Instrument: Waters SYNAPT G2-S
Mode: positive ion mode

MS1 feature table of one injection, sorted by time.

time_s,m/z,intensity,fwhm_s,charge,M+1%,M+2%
497,315.155,5.0e2,5,-,-,-
498,217.070,2.1e3,6,-,-,-
498,271.059,2.1e3,7,-,-,-
498,258.096,1.7e3,5,-,-,-
498,129.066,1.3e3,6,-,-,-
498,111.055,6.1e2,4,-,-,-
498,249.093,5.6e2,6,-,-,-
498,671.307,5.1e2,6,-,-,-
499,199.060,2.2e3,6,-,-,-
499,255.083,1.4e3,15,-,-,-
499,786.360,1.4e3,6,1,61,-
499,162.112,9.8e2,9,-,-,-
499,203.054,8.3e2,5,-,-,-
499,297.094,7.0e2,8,-,-,-
499,103.039,6.9e2,5,-,-,-
499,275.133,6.8e2,6,-,-,-
499,115.039,5.6e2,6,-,-,-
500,179.070,1.7e3,5,-,-,-
500,771.358,1.2e3,5,-,-,-
500,328.186,1.0e3,6,-,-,-
500,197.081,8.5e2,5,-,-,-
502,455.115,2.2e3,6,-,-,-
502,439.140,1.8e3,5,-,-,-
502,166.086,1.4e3,6,-,-,-
502,255.104,8.2e2,9,-,-,-
502,793.438,6.6e2,5,2,86,-
502,309.145,6.2e2,8,-,-,-
503,486.502,1.2e3,55,-,-,-
503,315.129,8.8e2,8,-,-,-
503,466.222,8.1e2,6,-,-,-
503,138.055,7.0e2,57,-,-,-
503,375.099,6.3e2,6,-,-,-
503,244.139,5.8e2,9,-,-,-
503,374.144,5.2e2,5,-,-,-
504,237.134,2.2e3,4,-,-,-
504,514.533,1.9e3,60,-,-,-
504,311.123,1.5e3,4,-,-,-
504,310.175,9.2e2,21,-,-,-
504,281.123,8.4e2,5,-,-,-
504,643.255,6.3e2,7,-,-,-
505,376.195,2.0e3,4,-,-,-
505,385.147,1.1e3,10,1,24,-
505,122.071,9.0e2,4,-,-,-
505,267.108,8.1e2,4,-,-,-
505,343.121,5.4e2,10,-,-,-
506,384.151,2.4e3,5,-,-,-
506,543.130,2.2e3,6,1,30,-
506,527.156,2.1e3,5,1,30,-
506,685.201,1.9e3,59,-,-,-
506,315.083,1.9e3,38,-,-,-
506,410.166,1.4e3,7,1,29,-
506,198.037,1.2e3,5,-,-,-
506,338.144,1.2e3,11,-,-,-
506,258.145,7.9e2,5,-,-,-
506,295.104,6.0e2,5,-,-,-
506,158.055,5.7e2,4,-,-,-
507,299.109,1.8e3,43,-,-,-
507,323.159,1.5e3,5,-,-,-
507,325.112,1.2e3,6,-,-,-
507,343.061,9.8e2,8,-,-,-
507,205.082,7.6e2,4,-,-,-
507,134.045,6.9e2,5,-,-,-
507,471.182,6.3e2,33,-,-,-
507,273.154,6.1e2,10,-,-,-
507,302.159,5.6e2,4,-,-,-
508,430.169,2.5e3,5,1,18,-
508,347.071,2.0e3,5,-,-,-
508,232.140,2.0e3,5,-,-,-
508,240.086,1.9e3,5,-,-,-
508,140.034,1.6e3,4,-,-,-
508,329.061,9.3e2,5,-,-,-
508,218.103,8.5e2,4,-,-,-
508,127.039,6.6e2,6,-,-,-
508,285.071,6.4e2,5,-,-,-
508,182.080,5.8e2,4,-,-,-
509,132.065,2.3e3,5,-,-,-
509,686.199,1.9e3,60,-,-,-
509,355.072,1.6e3,4,-,-,-
509,270.063,1.4e3,5,-,-,-
509,281.111,1.3e3,7,-,-,-
509,195.113,1.3e3,6,-,-,-
509,487.156,1.2e3,24,-,-,-
509,122.023,1.2e3,4,-,-,-
509,362.368,1.2e3,27,-,-,-
509,296.159,1.1e3,5,-,-,-
509,297.084,1.1e3,5,-,-,-
509,584.265,1.0e3,7,1,24,-
509,256.093,9.0e2,4,-,-,-
509,156.077,7.4e2,9,-,-,-
509,310.139,7.1e2,16,-,-,-
509,142.049,5.6e2,7,-,-,-
509,503.078,5.3e2,4,-,-,-
510,342.117,1.8e3,5,-,-,-
510,292.138,7.4e2,5,-,-,-
510,100.039,6.6e2,6,-,-,-
510,321.081,5.3e2,6,-,-,-
510,831.303,5.3e2,23,-,-,-
510,252.054,5.0e2,4,-,-,-
511,304.152,2.1e3,5,-,-,-
511,154.086,1.2e3,7,-,-,-
511,475.105,1.2e3,5,-,-,-
511,659.229,9.2e2,14,-,-,-
511,745.264,7.7e2,32,-,-,-
511,459.474,7.2e2,41,-,-,-
511,272.111,5.6e2,9,-,-,-
512,491.080,1.7e3,5,1,16,-
512,813.373,1.4e3,4,1,33,-
512,263.160,1.1e3,9,1,17,-
512,426.221,5.9e2,5,-,-,-
512,126.091,5.2e2,6,-,-,-
513,162.076,1.6e3,5,-,-,-
513,114.066,1.3e3,5,-,-,-
513,116.070,1.1e3,30,-,-,-
513,187.144,8.4e2,9,-,-,-
513,227.138,7.8e2,15,-,-,-
514,245.149,1.4e3,10,-,-,-
514,184.108,8.4e2,12,-,-,-
514,311.124,5.6e2,7,-,-,-
514,527.244,5.3e2,11,-,-,-
515,397.051,2.3e3,5,-,-,-
515,145.049,2.3e3,5,-,-,-
515,376.122,2.1e3,5,-,-,-
515,137.060,1.3e3,9,-,-,-
515,222.079,1.3e3,5,-,-,-
515,127.039,1.2e3,6,-,-,-
515,381.078,1.1e3,5,-,-,-
515,189.087,9.9e2,5,-,-,-
515,332.155,9.0e2,4,-,-,-
515,200.932,8.9e2,7,-,-,-
515,154.049,8.7e2,5,-,-,-
515,379.115,6.9e2,6,-,-,-
515,429.187,6.3e2,6,-,-,-
515,638.301,5.7e2,13,1,40,-
515,810.374,5.2e2,16,-,-,-
516,329.047,2.6e3,6,-,-,-
516,232.117,2.5e3,5,-,-,-
516,205.053,1.9e3,5,-,-,-
516,299.149,1.8e3,43,-,-,-
516,749.276,1.3e3,7,-,-,-
516,349.170,1.2e3,4,-,-,-
516,112.076,7.5e2,6,-,-,-
516,246.180,7.2e2,6,-,-,-
516,724.334,6.9e2,6,1,40,-
516,196.096,6.3e2,5,-,-,-
516,310.137,6.0e2,15,-,-,-
518,348.070,2.4e3,5,-,-,-
518,370.136,1.3e3,5,-,-,-
518,136.062,1.1e3,20,-,-,-
518,787.234,9.4e2,5,-,-,-
518,457.110,7.8e2,6,-,-,-
518,771.261,7.3e2,5,-,-,-
518,623.121,6.4e2,4,-,-,-
518,295.128,6.0e2,9,-,-,-
518,144.102,5.4e2,10,-,-,-
519,279.155,1.8e3,19,1,25,-
519,259.166,7.0e2,7,-,-,-
519,240.086,6.2e2,8,-,-,-
520,546.217,1.8e3,5,-,-,-
520,625.291,1.1e3,9,1,41,-
520,227.108,9.8e2,8,-,-,-
520,296.159,8.0e2,5,-,-,-
520,210.076,6.9e2,8,-,-,-
520,252.171,4.9e2,11,-,-,-
521,329.145,2.0e3,4,1,16,-
521,141.018,1.8e3,4,-,-,-
521,315.130,1.6e3,3,-,-,-
521,227.064,1.3e3,5,-,-,-
521,351.179,1.3e3,7,-,-,-
521,835.237,7.9e2,58,-,-,-
521,199.021,7.5e2,4,-,-,-
521,129.018,6.3e2,4,-,-,-
521,170.081,6.2e2,44,-,-,-
521,413.008,5.4e2,4,-,-,-
522,279.134,1.3e3,6,-,-,-
522,356.133,1.1e3,6,-,-,-
522,655.273,1.1e3,4,-,-,-
522,610.182,9.5e2,117,-,-,-
522,355.186,6.9e2,4,-,-,-
523,320.034,1.7e3,5,-,-,-
523,130.050,9.7e2,7,-,-,-
523,235.020,7.6e2,5,-,-,-
523,286.140,6.5e2,12,-,-,-
523,497.115,5.3e2,4,-,-,-
524,212.055,1.8e3,5,-,-,-
524,334.337,1.6e3,86,-,-,-
524,215.139,1.3e3,4,-,-,-
524,237.159,9.2e2,9,-,-,-
524,336.008,8.8e2,5,-,-,-
524,186.112,7.5e2,6,-,-,-
524,481.143,5.1e2,4,-,-,-
525,226.071,1.9e3,5,-,-,-
525,338.144,1.8e3,7,1,33,-
525,474.169,9.6e2,6,-,-,-
525,573.192,9.3e2,10,1,36,-
525,204.086,8.5e2,5,-,-,-
525,268.299,8.3e2,71,-,-,-
525,246.097,7.6e2,4,-,-,-
525,375.098,6.7e2,8,-,-,-
525,292.104,6.5e2,7,-,-,-
526,458.471,1.8e3,219,-,-,-
